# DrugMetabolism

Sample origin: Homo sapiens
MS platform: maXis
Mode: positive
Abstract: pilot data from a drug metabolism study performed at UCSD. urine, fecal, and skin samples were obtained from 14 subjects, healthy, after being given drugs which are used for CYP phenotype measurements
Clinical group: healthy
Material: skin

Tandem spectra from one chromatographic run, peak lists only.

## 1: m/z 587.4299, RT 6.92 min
strong (>30%): 117.0866 108.0820 233.1744 175.1294 137.1027 99.0766 115.0707 166.1263
medium (5-30%): 291.2160 87.0380 157.1188 204.1517 195.1453 367.2662

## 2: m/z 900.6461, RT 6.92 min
strong (>30%): 900.6430 679.4572 505.3419
medium (5-30%): 117.0875 737.5038 621.4160 302.2090 795.5293 186.1216 447.2939 233.1748 389.2572 87.0388 331.2530

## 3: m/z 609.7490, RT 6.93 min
strong (>30%): 609.7490
medium (5-30%): 357.2011 261.1338 386.2262 193.7733 290.1558 233.1044 329.1792 232.1075 117.0884 607.5309 291.1731 203.0918 157.1209

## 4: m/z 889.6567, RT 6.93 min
strong (>30%): 186.1230 273.1848 117.0869 244.1667 302.2071 447.2924 888.1021 679.4623 215.1443 887.5948 563.3753 621.4177 737.5023 505.3394

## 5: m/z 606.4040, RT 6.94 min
strong (>30%): 227.2007 213.1200 175.0892 157.1207 175.1344 117.0897 597.3083 161.0762 357.7121 603.4684 267.1779 249.0681 262.1289 133.0875

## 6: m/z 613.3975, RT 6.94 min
strong (>30%): 610.0792 609.7444 613.4008 610.4103 611.4836
medium (5-30%): 610.7538 609.4114 117.0905 203.0935 174.0707 175.0872 186.1241 175.1299 261.1372

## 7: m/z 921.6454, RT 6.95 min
strong (>30%): 302.2057 331.2286 273.1864 244.1654 447.2978 360.2505 891.6351 117.0857 563.3853 795.5486 99.0753 737.4962 186.1188 175.1313

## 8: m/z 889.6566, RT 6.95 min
strong (>30%): 244.1649 186.1222 273.1863 302.2075 175.1303 215.1445 737.5023 621.4200 563.3761 389.2545 233.1740 117.0868 505.3344 888.1015

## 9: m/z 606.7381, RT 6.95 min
strong (>30%): 193.7726 227.2036 261.1358 203.0909 320.1768 365.1478 233.1135 233.1353 228.2043 117.0850 604.4828 155.0788 329.1778 603.4811

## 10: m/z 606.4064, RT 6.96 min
strong (>30%): 117.0885 193.7724 227.2034 213.7898 603.4621 290.1548 357.1966 194.7713 232.1098 365.1335 175.0862 233.1749 261.1327 155.0767

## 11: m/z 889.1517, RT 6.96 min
strong (>30%): 273.1868 186.1214 244.1654 117.0873 215.1429 505.3362 621.4178 679.4619 737.5027 302.2084 447.2959 175.1311 563.3747 233.1743

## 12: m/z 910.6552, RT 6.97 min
strong (>30%): 175.1318 291.2158 233.1727 290.1561 908.6000 204.1527
medium (5-30%): 117.0853 909.1094 101.0939 224.1662 320.2485 349.7553 291.7184 108.0782

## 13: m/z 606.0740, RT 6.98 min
strong (>30%): 193.7710 174.0680 227.2028 319.1836 232.1102 267.1763 290.1590 175.1002 213.1211 603.4946 175.1286 603.4614 551.3200 117.0873

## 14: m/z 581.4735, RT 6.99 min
strong (>30%): 581.4745
medium (5-30%): 578.6601 579.4974 579.6550 147.1231 299.2552 224.0657 267.1578 257.9697 338.0909 537.1851
weak (<5%): 264.2492 576.1928 349.7010

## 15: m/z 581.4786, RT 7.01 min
strong (>30%): 581.4755 411.3650
medium (5-30%): 579.3596 579.4930 412.3708 558.0108 578.6623 215.1424 395.3611 258.9734 181.0824 561.5147 193.1504 564.5502

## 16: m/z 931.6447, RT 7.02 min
strong (>30%): 931.6384
medium (5-30%): 929.1647 929.6580 795.5504 928.6739 157.1258 275.2028 99.0753 115.0755 851.5878 563.3793 648.8076 272.1783 563.8990

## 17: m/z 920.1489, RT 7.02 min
strong (>30%): 916.6193 917.1205 917.6216 331.2310
medium (5-30%): 273.1893 233.1736 175.1315 244.1619 737.4946 796.5385 99.0808 622.4244 157.1182 185.1154

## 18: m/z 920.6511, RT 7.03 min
strong (>30%): 916.6205 917.1254 917.6243 175.1326 273.1857 215.1429 117.0873 918.1234 159.1357 418.2928
medium (5-30%): 186.1225 621.4169 244.1622 679.4565

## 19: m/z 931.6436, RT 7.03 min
strong (>30%): 931.6440
medium (5-30%): 929.1641 929.6534 928.6544
weak (<5%): 233.1692 99.0771 206.1389 738.5052 921.8474 795.5714 340.2301 323.1274 390.1596 369.3579

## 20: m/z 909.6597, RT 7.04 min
strong (>30%): 233.1739 175.1320 291.2182 157.1206 117.0869 262.1966
medium (5-30%): 229.1413 101.0943 166.1266 425.3184 87.0395 287.1756 358.2654 108.0816

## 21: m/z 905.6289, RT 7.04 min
strong (>30%): 903.1234 902.6240 903.6278
medium (5-30%): 904.1251 233.1758 157.1179 175.1307 87.0400 117.0888
weak (<5%): 204.1520 173.1167 195.1487 108.0806 902.1390

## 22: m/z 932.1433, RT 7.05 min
strong (>30%): 932.1450 930.6405
medium (5-30%): 929.6509 929.1686 928.6647 928.1608 930.1692
weak (<5%): 186.1239 446.2769 737.5249 735.4843 226.9930 101.0936 505.3218

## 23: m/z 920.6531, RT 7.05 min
strong (>30%): 917.1242 916.6213 917.6155 272.1778 918.1209
medium (5-30%): 206.1370 233.1743 185.1165 117.0883 99.0766 911.6219 737.5029 273.1820 175.1321

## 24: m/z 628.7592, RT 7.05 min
strong (>30%): 628.7560 625.5067 626.5096
medium (5-30%): 193.7690 157.1003 625.0387 261.1346 380.2505 329.1953 328.1787 305.1926 319.1679 496.3169 249.0596

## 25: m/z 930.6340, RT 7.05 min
strong (>30%): 930.6353
medium (5-30%): 928.6476 928.1484 563.3677 157.1240 81.0238 186.1199 680.4650 505.3511 735.4843 821.4512 302.7079 331.2546 854.6003

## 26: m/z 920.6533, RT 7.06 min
strong (>30%): 917.1213 917.6191 916.6162 273.1843 302.2060 918.1189
medium (5-30%): 244.1653 331.2294 117.0860 99.0784 186.1234 175.1313 737.5029 233.1740

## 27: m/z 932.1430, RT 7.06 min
strong (>30%): 932.1456 930.6342
medium (5-30%): 929.6671 929.1609 679.4739
weak (<5%): 928.1636 621.4203 360.2447 505.3275 930.1434 448.2961 563.3788 157.1168 186.1263

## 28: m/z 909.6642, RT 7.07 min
strong (>30%): 175.1310 233.1713 117.0869 291.2152 349.2599 166.1270 108.0835 159.1348 204.1521 101.0900 99.0765 425.3078
medium (5-30%): 115.0710 157.1211

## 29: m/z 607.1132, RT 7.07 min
strong (>30%): 117.0865 108.0813 233.1735
medium (5-30%): 175.1285 99.0768 115.0726 137.1025 87.0395 166.1275 605.4736 365.1385 337.0935 204.1513 158.1218

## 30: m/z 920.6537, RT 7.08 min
strong (>30%): 917.1199 916.6175 917.6248 244.1636 273.1885 117.0864 175.1316 186.1223 918.1278 563.3835 101.0920
medium (5-30%): 159.1347 215.1437 233.1754

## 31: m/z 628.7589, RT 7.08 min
strong (>30%): 628.7562
medium (5-30%): 625.5015 626.5045 290.1534 563.3759 203.0914 261.1309 233.1719 267.1780 99.0799 232.1142 283.2624 415.2500 251.0632

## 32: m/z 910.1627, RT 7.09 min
strong (>30%): 175.1317 233.1730 291.2162 262.1932 117.0872 115.0724 101.0915 157.1188 204.1505 159.1360
medium (5-30%): 99.0749 137.1014 367.2718 195.1476

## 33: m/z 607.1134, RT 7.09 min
strong (>30%): 175.1291 117.0879 108.0824 137.1056
medium (5-30%): 195.1484 233.1763 166.1260 115.0739 176.1322 99.0744 157.1204 365.1389 234.1718 519.0273

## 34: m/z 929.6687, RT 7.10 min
strong (>30%): 929.6649 273.1907
medium (5-30%): 621.4235 737.5067 927.1933 928.1586 854.5811 796.5398 795.5403 302.2144 215.1602 679.4626 853.5838 117.0838

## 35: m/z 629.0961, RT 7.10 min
strong (>30%): 629.0922
medium (5-30%): 99.0778 625.5012 626.5037 247.8279 193.7726 117.0859 505.3279 175.1322 214.1231 261.1324 563.3834 627.5137 358.6985

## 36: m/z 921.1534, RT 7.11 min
strong (>30%): 244.1646 917.1262 117.0868 917.6226 273.1860 233.1743 175.1306 679.4611 621.4204 302.2076 331.2281 186.1212 737.5012 389.2575

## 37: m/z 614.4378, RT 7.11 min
strong (>30%): 108.0827 117.0872 175.1296 166.1247 195.8026 186.1217 215.1427 195.1454 244.1631 224.1694 563.3854
medium (5-30%): 87.0388 118.0914 283.2692

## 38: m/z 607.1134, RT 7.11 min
strong (>30%): 117.0879 175.1314 137.1062 166.1257 233.1717 108.0813 87.0384
medium (5-30%): 99.0757 115.0693 176.1330 483.3812 367.2655 291.2133 605.5197

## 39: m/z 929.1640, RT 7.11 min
strong (>30%): 929.1614 679.4664 853.5808 795.5422 621.4196
medium (5-30%): 563.3831 233.1739 447.2942 737.5027 87.0402 175.1318 157.1194 738.5028 912.6400

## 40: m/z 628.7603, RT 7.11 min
strong (>30%): 628.7594
medium (5-30%): 625.4966 117.0872 626.5113 299.1616 358.2072 99.0772 233.1248 108.0800 438.2877 194.1057 193.7721 175.1341 621.4238

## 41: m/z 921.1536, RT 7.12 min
strong (>30%): 244.1648 273.1865 186.1227 117.0867 917.1245 737.5010 302.2076 215.1439 175.1315 233.1736 621.4218 853.5874 331.2294 679.4579

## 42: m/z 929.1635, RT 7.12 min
strong (>30%): 929.1605 621.4188 175.1302 505.3336
medium (5-30%): 563.3724 737.5100 389.2492 679.4575 738.5001 795.5449 186.1213 622.4234 853.5884 273.1862

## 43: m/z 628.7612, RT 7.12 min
strong (>30%): 628.7599
medium (5-30%): 625.5016 186.1255 626.5013 290.1560 621.4125 108.0790 305.8681 203.0884 232.1142 174.0719 194.1039 233.1753 233.1138

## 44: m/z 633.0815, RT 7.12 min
strong (>30%): 629.4294 629.7623 630.0966 633.0731
medium (5-30%): 563.3693 117.0878 505.3254 629.0883 99.0750 371.2447 630.4431 481.2341 626.4263 232.1168

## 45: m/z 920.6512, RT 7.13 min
strong (>30%): 273.1876 175.1311 186.1229 117.0871 244.1649 302.2075 331.2276 917.1216 215.1431 679.4634 737.5024 563.3826 447.3038 916.6119

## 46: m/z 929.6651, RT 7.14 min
strong (>30%): 929.6638
medium (5-30%): 795.5562 215.1418 679.4568 737.4979 853.5880 244.1627 911.6219 621.4176 273.1826 505.3276 117.0870 447.2950 926.6849

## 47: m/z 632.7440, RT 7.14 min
strong (>30%): 629.0945 629.4267 629.7684
medium (5-30%): 632.7454 630.0883 621.4188 628.7585 630.4332 203.0862 365.1353 193.7705 232.1154 117.0926 108.0816

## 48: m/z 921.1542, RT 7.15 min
strong (>30%): 244.1650 273.1875 302.2072 215.1436 175.1315 186.1216 331.2276 117.0866 679.4626 563.3801 737.5031 99.0757 621.4203 233.1735

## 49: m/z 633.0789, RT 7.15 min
strong (>30%): 629.4294 633.0811 630.0983 629.7652
medium (5-30%): 290.1547 563.3788 629.0936 319.1926 597.3090 174.0690 505.3385 431.3028 366.1490 621.4207

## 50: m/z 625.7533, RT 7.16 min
strong (>30%): 622.0284 623.0321
medium (5-30%): 624.0332 540.0052
weak (<5%): 477.9849 623.5267 558.0152 393.9709 475.9971 193.7726 541.0122 245.9334 289.9450 175.1287

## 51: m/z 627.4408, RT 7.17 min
strong (>30%): 624.0277 213.1196 193.7682
medium (5-30%): 99.0767 232.1161 357.2040 625.0375 290.1546 328.1854 175.1271 319.1750 625.5031 117.0876 194.1001

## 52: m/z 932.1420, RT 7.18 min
strong (>30%): 932.1442
medium (5-30%): 929.6665 929.1623 930.1630
weak (<5%): 679.4614 563.3745 117.0887 795.5423 737.5103 505.3321 186.1242 389.2511 175.1311 621.4164

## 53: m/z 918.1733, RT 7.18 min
strong (>30%): 175.1311 273.1867 563.3799 244.1645 117.0870 186.1226 737.5048 447.3007 679.4580 302.2070 795.5470 853.5860 215.1455 505.3320

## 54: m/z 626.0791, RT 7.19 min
strong (>30%): 623.0314
medium (5-30%): 624.0330 622.0292
weak (<5%): 175.1305 541.0164 155.0762 232.1118 117.0902 213.1197 261.1373 558.0096 478.9855 623.5411 623.5093

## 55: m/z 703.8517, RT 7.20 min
strong (>30%): 365.1357 117.0859 108.0811
medium (5-30%): 87.0403 137.1033 115.0706 233.1713 337.0982 366.1364 407.3018 535.3120 699.4135 531.2367 473.2322

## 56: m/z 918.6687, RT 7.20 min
strong (>30%): 244.1669 215.1425 302.2070 175.1305 795.5425 273.1859 186.1221 621.4163 331.2293 233.1740 737.4985 157.1197 101.0917 679.4590

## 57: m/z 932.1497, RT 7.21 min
strong (>30%): 932.1441
medium (5-30%): 929.6650 929.1652 930.1677
weak (<5%): 186.1220 679.4586 737.4997 505.3392 447.2927 621.4261 215.1412 389.2494 563.3732 233.1735

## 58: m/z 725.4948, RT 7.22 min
strong (>30%): 725.4949 664.4597 663.4492 607.3985
medium (5-30%): 608.3906 117.0857 551.3340 438.7891 328.1778 267.1759 447.2968 496.2647 302.2115 108.0829

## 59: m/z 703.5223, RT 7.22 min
strong (>30%): 365.1357
medium (5-30%): 175.1314 99.0775 166.1275 231.1565 117.0837 366.1383 233.1730 108.0813 309.2845 118.0910 700.5414 365.0848 510.2524

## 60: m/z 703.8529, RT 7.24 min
strong (>30%): 365.1375 117.0872
medium (5-30%): 175.1307 233.1739 291.2188 309.2744 366.1435 166.1238 159.1368 115.0722 157.1172 389.2398 85.0970 215.1555

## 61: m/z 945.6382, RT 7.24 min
strong (>30%): 945.6393 244.1701 243.1573
medium (5-30%): 943.1775 233.1701 563.3919 911.6373 677.4589 273.1845 175.1314 505.3724 331.2321 389.2459 503.3260

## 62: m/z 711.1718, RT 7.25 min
strong (>30%): 365.1355 366.1400 166.1234 175.1291
medium (5-30%): 195.1560 117.0853 115.0715 215.1502 291.2170 708.5017 331.2307 367.1422 157.1207 563.3779

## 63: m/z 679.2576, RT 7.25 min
strong (>30%): 365.1361 337.1055
medium (5-30%): 366.1381 338.1101 367.1484
weak (<5%): 677.4896 283.2661 677.6163 246.0770 224.1721 335.1392 295.2058 483.2988 384.9880

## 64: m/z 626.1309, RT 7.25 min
strong (>30%): 623.0311
medium (5-30%): 622.0306 624.0325
weak (<5%): 541.0079 193.7675 117.0864 166.1263 233.1732 175.1326 559.0195 478.9847 475.9913 413.9796 87.0401

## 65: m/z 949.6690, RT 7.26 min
strong (>30%): 946.1402 945.6378 946.6461 273.1844 87.0392 215.1455 302.2100
medium (5-30%): 244.1670 186.1198 175.1323 505.3375 101.0912 117.0872 115.0682

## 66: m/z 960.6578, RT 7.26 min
strong (>30%): 960.6620
medium (5-30%): 957.6862 958.1764 958.6791 115.0690 215.1614 853.5884
weak (<5%): 505.3182 958.7346 737.5099 185.1134 932.6390 403.7628 117.0907

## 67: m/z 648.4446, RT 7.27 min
strong (>30%): 337.1056
medium (5-30%): 338.1067 648.4429
weak (<5%): 339.1185 117.0905 286.8560 352.2409 305.2045 285.8642 640.9518 291.1576 308.1135 525.8501 81.0252

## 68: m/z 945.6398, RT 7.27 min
strong (>30%): 945.6401
medium (5-30%): 115.0709 233.1729 117.0855 175.1287 157.1181 302.2060 563.4023 943.1467 737.4901 447.2884 911.6262 387.2373 215.1426

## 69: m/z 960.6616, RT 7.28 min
strong (>30%): 960.6630
medium (5-30%): 958.6790 958.1890 957.1735 679.4661 795.5284 214.1306 957.6733 117.0874 563.3760
weak (<5%): 293.7110 99.0755 264.1838 903.7719

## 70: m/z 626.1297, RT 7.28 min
strong (>30%): 623.0310
medium (5-30%): 624.0338 622.0232
weak (<5%): 541.0098 117.0866 233.1755 175.1290 108.0824 195.1434 331.9511 247.9293 411.9768 166.1280 394.9687

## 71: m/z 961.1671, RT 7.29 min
strong (>30%): 961.1648
medium (5-30%): 959.6494 958.6891 958.1840 959.1916
weak (<5%): 117.0875 957.6695 957.1800 389.2596 853.5862 737.4942 360.2513 959.1290 795.5422

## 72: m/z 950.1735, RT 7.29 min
strong (>30%): 946.1408 946.6414
medium (5-30%): 175.1328 945.6385 233.1752 947.6465 853.5861 273.1812 244.1657 186.1226 214.1377 235.1595 947.1381 621.4127

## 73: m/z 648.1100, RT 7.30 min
strong (>30%): 337.1054 648.1067
medium (5-30%): 338.1079 117.0859 174.0689
weak (<5%): 193.7699 646.4643 108.0807 290.1554 358.1986 232.1250 305.0910 159.1363 81.0265

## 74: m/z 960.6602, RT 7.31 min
strong (>30%): 960.6626
medium (5-30%): 958.1919 958.6852 957.6758
weak (<5%): 117.0863 679.4707 448.2987 957.1302 360.2520 854.5898 737.5019 389.2502 322.2285 157.1290

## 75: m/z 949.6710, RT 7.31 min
strong (>30%): 946.1420 945.6378 947.1595 215.1450 946.6374 175.1329 117.0889 679.4673
medium (5-30%): 273.1866 233.1757 302.2037 621.4153 737.5021 235.1583

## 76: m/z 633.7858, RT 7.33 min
strong (>30%): 117.0870 175.1308 166.1280 233.1729 108.0819 137.1017 291.2167 272.1841
medium (5-30%): 81.0236 195.8009 157.1178 447.2932 215.1548 206.1398

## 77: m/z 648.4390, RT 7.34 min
strong (>30%): 337.1042 648.4429
medium (5-30%): 338.1084 174.0717 447.2992 108.0835 233.1757 117.0880 307.0977
weak (<5%): 189.0024 157.1198 302.2060 444.7722 387.2286

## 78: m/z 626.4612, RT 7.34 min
strong (>30%): 623.0324
medium (5-30%): 624.0339 117.0866 175.1298 108.0813 541.0088 622.0269 233.1739 166.1248 101.0905
weak (<5%): 291.2165 87.0387 137.1028 99.0770

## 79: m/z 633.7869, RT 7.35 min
strong (>30%): 108.0824 117.0877 137.1046 215.1529 175.1307 115.0713 87.0388 273.1874 99.0777 195.1455
medium (5-30%): 196.1405 166.1247 101.0909 233.1761

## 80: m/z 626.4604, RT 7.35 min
strong (>30%): 623.0331
medium (5-30%): 624.0350 175.1305 117.0875 233.1752 115.0713 108.0819 541.0029 137.1024 87.0372 243.9393 166.1267
weak (<5%): 247.9344 269.9288

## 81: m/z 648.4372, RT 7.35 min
strong (>30%): 337.1054 648.4423
medium (5-30%): 338.1078 117.0879
weak (<5%): 195.1479 108.0806 267.1723 191.0049 331.2154 389.2536 99.0779 211.0317 247.8285 209.0304

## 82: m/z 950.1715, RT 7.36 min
strong (>30%): 679.4547 737.5047 505.3420 946.1444 795.5435 621.4176 563.3704 853.5941 447.2918 302.2099 117.0880 244.1651 175.1312 157.1191

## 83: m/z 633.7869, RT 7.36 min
strong (>30%): 108.0817 215.1482 195.8018 186.1225 117.0869 137.1032 195.1474 175.1327 157.1183 505.3311 233.1768
medium (5-30%): 166.1262 273.1882 115.0725

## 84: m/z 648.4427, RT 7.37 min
strong (>30%): 648.4413 337.1046
medium (5-30%): 338.1118 267.1783
weak (<5%): 189.0029 117.0873 186.1230 115.0732 203.0916 193.7733 621.4106 481.2458 380.7533 251.1841

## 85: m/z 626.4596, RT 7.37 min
strong (>30%): 623.0306
medium (5-30%): 624.0349 117.0876 175.1331 541.0072 108.0814 157.1198 99.0759 233.1721 622.0261
weak (<5%): 115.0708 204.1530 166.1263 291.2154

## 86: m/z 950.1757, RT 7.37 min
strong (>30%): 244.1657 679.4548 302.2077 273.1858 737.4996 186.1226 99.0761 117.0879 331.2253 563.3782 795.5469 621.4117 175.1291 447.2950

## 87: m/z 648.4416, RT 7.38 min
strong (>30%): 648.4402 337.1056
medium (5-30%): 338.1119 117.0857
weak (<5%): 233.1746 108.0814 286.8597 273.1816 99.0713 215.1468 249.0586 447.2888 505.3375 313.2066

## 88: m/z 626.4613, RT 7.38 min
strong (>30%): 623.0308
medium (5-30%): 117.0870 175.1320 624.0345 137.1050 108.0828 233.1752 87.0392 115.0724 367.2668
weak (<5%): 99.0736 541.0040 245.9375 243.9392

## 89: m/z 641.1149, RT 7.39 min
strong (>30%): 247.8276 409.2665 267.1767 467.3108 496.3318 117.0856 244.1626 389.2564 273.1883 108.0817 228.8178 233.1737 337.1027 175.1313

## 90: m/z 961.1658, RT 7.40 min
strong (>30%): 961.1655
weak (<5%): 958.1833 958.6898 959.1815 959.6638 679.4528 737.4995 175.1317 795.5552 911.6460 621.4185 447.2891 563.3770 448.3109

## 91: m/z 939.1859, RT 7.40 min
strong (>30%): 117.0865 175.1309 262.1958 291.2158 233.1726 157.1195 101.0908 115.0692 87.0385 204.1524 99.0758
medium (5-30%): 349.2552 407.2961 159.1343
